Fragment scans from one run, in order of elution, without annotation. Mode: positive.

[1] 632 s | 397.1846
(97.0653 30)
(121.0644 100)
(123.0421 43)
(209.0791 51)
(209.1151 36)
(237.1038 30)
(267.1193 59)
(271.1542 47)
(395.1648 45)
(397.1878 39)

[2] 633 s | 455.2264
(123.0432 100)
(133.0833 49)
(137.0574 36)
(181.0818 49)
(193.0838 67)
(221.1116 44)
(237.1102 40)
(255.1219 53)
(307.1554 46)
(453.2152 48)

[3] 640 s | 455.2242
(121.0634 34)
(123.0417 100)
(137.0574 34)
(164.0804 33)
(197.0760 44)
(207.0986 47)
(209.0779 77)
(223.0918 46)
(237.1098 49)
(267.1326 32)

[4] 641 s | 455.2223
(121.0659 44)
(123.0408 66)
(137.0572 77)
(181.0834 56)
(183.0667 37)
(195.0997 37)
(209.0786 100)
(239.0893 52)
(267.1232 49)
(453.2041 38)

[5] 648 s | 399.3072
(121.0627 14)
(123.0418 5)
(137.0538 8)
(165.0910 6)
(209.0769 10)
(237.1042 5)
(267.1174 5)
(269.1405 4)
(271.1560 11)
(399.3064 100)

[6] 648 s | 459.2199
(111.0792 6)
(123.0402 16)
(133.1032 6)
(165.0503 6)
(181.0845 12)
(211.0923 5)
(237.1066 7)
(253.1068 6)
(456.4563 6)
(457.3492 100)

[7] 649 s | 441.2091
(123.0413 100)
(133.0869 44)
(193.0800 47)
(211.0893 27)
(221.1127 47)
(237.1116 29)
(253.1031 47)
(293.1372 30)
(311.1446 40)
(381.1821 30)

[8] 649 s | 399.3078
(121.0640 6)
(123.0415 11)
(137.0572 7)
(197.0791 7)
(209.0780 11)
(237.1085 5)
(253.1090 4)
(267.1216 5)
(338.3427 5)
(399.3072 100)

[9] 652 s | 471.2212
(89.0613 34)
(133.0833 27)
(181.0815 35)
(193.0818 29)
(197.0771 32)
(209.0787 100)
(251.0932 25)
(265.1069 24)
(469.2458 28)
(469.3519 39)

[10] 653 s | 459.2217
(123.0414 16)
(137.0583 9)
(165.0500 7)
(165.0909 6)
(181.0842 13)
(195.0983 7)
(197.0785 11)
(255.1203 7)
(267.1184 8)
(457.3509 100)

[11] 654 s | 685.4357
(683.6224 1)
(685.4353 100)

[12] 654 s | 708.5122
(439.2023 17)
(495.2667 65)
(496.2696 24)
(551.3289 100)
(552.3315 38)
(607.3912 96)
(608.3967 39)
(663.4553 75)
(664.4570 38)
(708.5115 17)

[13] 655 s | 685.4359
(685.4358 100)

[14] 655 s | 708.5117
(439.2038 16)
(495.2646 76)
(496.2694 22)
(551.3284 88)
(552.3304 32)
(607.3911 100)
(608.3928 40)
(663.4535 73)
(664.4584 33)
(708.5121 22)

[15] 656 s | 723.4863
(495.2661 21)
(496.2677 6)
(551.3285 23)
(552.3322 9)
(607.3906 23)
(608.3953 11)
(663.4559 15)
(664.4579 7)
(685.4352 100)
(686.4392 31)

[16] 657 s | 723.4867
(495.2673 20)
(551.3268 18)
(552.3355 8)
(607.3925 20)
(608.3976 10)
(663.4543 11)
(664.4658 10)
(685.4362 100)
(686.4370 36)
(687.4471 5)

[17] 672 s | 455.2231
(123.0403 100)
(137.0573 28)
(177.0875 29)
(183.0652 28)
(193.0797 47)
(209.0795 69)
(237.1077 40)
(281.0993 43)
(453.2167 33)
(453.2778 29)

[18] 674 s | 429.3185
(123.0406 7)
(237.1085 6)
(427.2995 5)
(429.3175 100)

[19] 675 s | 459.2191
(95.0822 6)
(123.0415 14)
(137.0574 7)
(181.0833 11)
(209.0764 6)
(251.1254 6)
(255.1178 9)
(267.1187 7)
(457.2787 6)
(457.3495 100)

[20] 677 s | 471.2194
(121.0629 51)
(123.0427 100)
(177.0900 37)
(181.0849 60)
(195.0987 39)
(209.0807 59)
(211.0980 53)
(253.1046 37)
(255.1248 67)
(367.1776 51)

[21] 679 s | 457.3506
(123.0423 24)
(137.0572 9)
(179.0682 7)
(181.0842 11)
(197.0795 16)
(209.0796 9)
(237.1092 7)
(255.1200 12)
(455.3358 11)
(457.3509 100)

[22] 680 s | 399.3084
(121.0635 8)
(123.0417 9)
(165.0948 7)
(181.0827 5)
(193.0849 8)
(209.0763 13)
(237.1121 8)
(323.1419 5)
(397.2883 5)
(399.3097 100)

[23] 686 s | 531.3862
(123.0403 9)
(181.0850 7)
(193.0843 4)
(209.0784 5)
(251.1169 4)
(253.1070 4)
(255.1180 5)
(285.1295 4)
(529.3925 6)
(531.3864 100)

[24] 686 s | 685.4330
(123.0415 6)
(137.0583 8)
(163.0746 8)
(193.0812 6)
(237.1040 8)
(249.1084 6)
(251.1246 7)
(365.1917 8)
(683.6240 32)
(685.4342 100)

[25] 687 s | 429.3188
(123.0374 6)
(165.0455 5)
(183.0607 5)
(209.0748 6)
(427.2955 8)
(429.3181 100)

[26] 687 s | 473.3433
(123.0427 21)
(137.0552 8)
(183.0630 6)
(197.0788 7)
(209.0780 11)
(255.1245 6)
(271.1154 8)
(325.1631 7)
(471.2197 6)
(473.3440 100)

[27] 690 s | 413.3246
(123.0427 6)
(197.0760 6)
(207.0974 6)
(209.0773 18)
(223.0909 6)
(413.3250 100)

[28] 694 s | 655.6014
(123.0416 8)
(137.0567 2)
(181.0808 4)
(209.0760 6)
(235.1270 2)
(281.1356 2)
(295.1545 2)
(323.1492 2)
(325.1632 2)
(655.6010 100)

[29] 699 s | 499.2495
(181.0839 73)
(195.0977 100)
(197.0727 60)
(209.0789 62)
(223.0920 80)
(237.1104 55)
(255.1196 62)
(295.1214 61)
(309.1302 53)
(497.2682 58)

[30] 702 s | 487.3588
(123.0414 4)
(124.0488 3)
(137.0575 4)
(181.0857 5)
(209.0784 6)
(485.3477 4)
(487.3582 100)

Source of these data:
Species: Homo sapiens
Acquired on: maXis
Treatment: storage in freezer for 3 months
Material: urine
Study: Urine Storage Study 5.16.22
Tags: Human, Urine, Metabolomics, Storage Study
